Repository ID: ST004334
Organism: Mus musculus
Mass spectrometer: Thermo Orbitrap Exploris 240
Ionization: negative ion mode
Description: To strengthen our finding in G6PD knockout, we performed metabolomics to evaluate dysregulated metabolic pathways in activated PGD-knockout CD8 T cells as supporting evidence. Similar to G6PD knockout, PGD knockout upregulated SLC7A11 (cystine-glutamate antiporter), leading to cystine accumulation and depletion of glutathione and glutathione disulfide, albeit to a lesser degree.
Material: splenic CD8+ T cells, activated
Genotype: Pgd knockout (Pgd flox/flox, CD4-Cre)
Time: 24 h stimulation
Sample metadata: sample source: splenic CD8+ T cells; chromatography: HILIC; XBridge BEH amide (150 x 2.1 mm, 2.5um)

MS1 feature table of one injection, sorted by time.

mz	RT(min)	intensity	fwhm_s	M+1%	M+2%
561.437	2.45	1.0e5	4	-	-
507.030	2.45	1.0e5	7	-	-
183.139	2.45	1.0e5	9	-	-
307.122	2.45	9.4e4	8	-	-
138.020	2.45	8.7e4	5	-	-
389.075	2.45	8.4e4	5	-	-
359.046	2.47	6.5e5	5	-	-
299.081	2.47	6.0e5	5	-	-
299.026	2.47	5.5e5	7	-	-
371.064	2.47	4.9e5	6	-	-
334.089	2.47	3.4e5	5	-	-
361.185	2.47	2.7e5	5	-	-
301.166	2.47	2.6e5	5	-	-
167.144	2.47	2.6e5	5	-	-
349.103	2.47	2.6e5	6	28	-
528.070	2.47	2.1e5	8	-	-
154.063	2.47	1.8e5	6	-	-
295.228	2.47	1.6e5	10	-	-
238.145	2.47	1.1e5	4	-	-
149.097	2.47	1.0e5	6	-	-
169.123	2.47	9.6e4	8	-	-
372.310	2.47	9.6e4	6	-	-
225.149	2.47	8.9e4	9	-	-
227.129	2.47	8.1e4	5	-	-
263.150	2.47	8.0e4	4	-	-
373.060	2.47	7.7e4	4	-	-
300.025	2.47	7.0e4	7	-	-
273.629	2.47	6.8e4	11	-	-
199.134	2.47	6.6e4	9	-	-
300.080	2.47	6.6e4	4	-	-
254.140	2.47	5.8e4	7	-	-
417.321	2.48	3.6e5	6	25	-
415.305	2.48	3.4e5	5	27	-
414.357	2.48	2.4e5	5	-	-
437.290	2.48	1.7e5	5	-	-
178.815	2.48	1.7e5	5	-	-
354.336	2.48	1.4e5	5	-	-
241.181	2.48	1.2e5	7	-	-
545.171	2.48	9.6e4	4	-	-
463.305	2.48	9.0e4	4	-	-
99.009	2.48	8.8e4	5	-	-
461.290	2.48	8.8e4	3	-	-
361.043	2.48	8.7e4	4	-	-
147.012	2.48	7.0e4	5	-	-
269.746	2.48	6.0e4	5	-	-
432.154	2.48	5.7e4	4	-	-
301.023	2.48	5.3e4	5	-	-
253.145	2.50	8.6e5	5	11	-
232.171	2.50	6.2e5	5	13	-
237.150	2.50	5.8e5	5	13	-
265.130	2.50	5.2e5	5	-	-
389.289	2.50	5.0e5	5	22	-
242.056	2.50	2.1e5	7	-	-
236.075	2.50	1.3e5	4	-	-
209.154	2.50	1.3e5	4	-	-
325.133	2.50	1.3e5	4	-	-
141.017	2.50	1.0e5	15	-	-
292.138	2.50	8.8e4	4	-	-
216.106	2.50	7.8e4	4	-	-
193.087	2.50	7.4e4	11	-	-
269.176	2.50	5.8e4	5	-	-
283.274	2.50	3.7e4	18	-	-
157.123	2.52	8.1e5	3	13	-
221.104	2.52	6.6e5	5	-	-
222.765	2.52	6.5e5	5	-	-
224.763	2.52	4.7e5	5	-	-
115.040	2.52	3.1e5	9	-	-
220.767	2.52	2.7e5	4	-	-
201.822	2.52	2.1e5	4	-	-
281.176	2.52	1.8e5	5	-	-
313.696	2.52	1.7e5	11	-	-
199.824	2.52	1.5e5	4	-	-
287.750	2.52	1.5e5	14	-	-
311.698	2.52	1.5e5	13	-	-
191.108	2.52	1.4e5	6	-	-
325.151	2.52	1.3e5	4	-	-
281.125	2.52	1.2e5	5	-	-
324.432	2.52	1.2e5	6	47	-
487.150	2.52	1.0e5	10	-	-
161.100	2.52	9.9e4	5	-	-
290.754	2.52	8.8e4	5	-	-
226.761	2.52	8.5e4	5	-	-
225.008	2.52	7.6e4	14	-	-
177.092	2.52	6.2e4	5	-	-
309.700	2.52	5.6e4	18	-	-
222.103	2.52	4.8e4	4	-	-
291.793	2.52	4.7e4	5	-	-
270.751	2.52	4.7e4	4	-	-
283.256	2.52	4.3e4	8	-	-
243.027	2.52	3.9e4	23	-	-
289.087	2.53	3.5e5	6	18	-
178.844	2.53	2.0e5	10	-	-
180.842	2.53	2.0e5	10	-	-
163.896	2.53	1.7e5	13	-	-
165.894	2.53	1.7e5	14	-	-
315.694	2.53	6.5e4	14	-	-
143.912	2.53	6.0e4	9	-	-
141.914	2.53	5.0e4	8	-	-
460.185	2.53	5.0e4	5	-	-
185.844	2.53	4.5e4	6	-	-
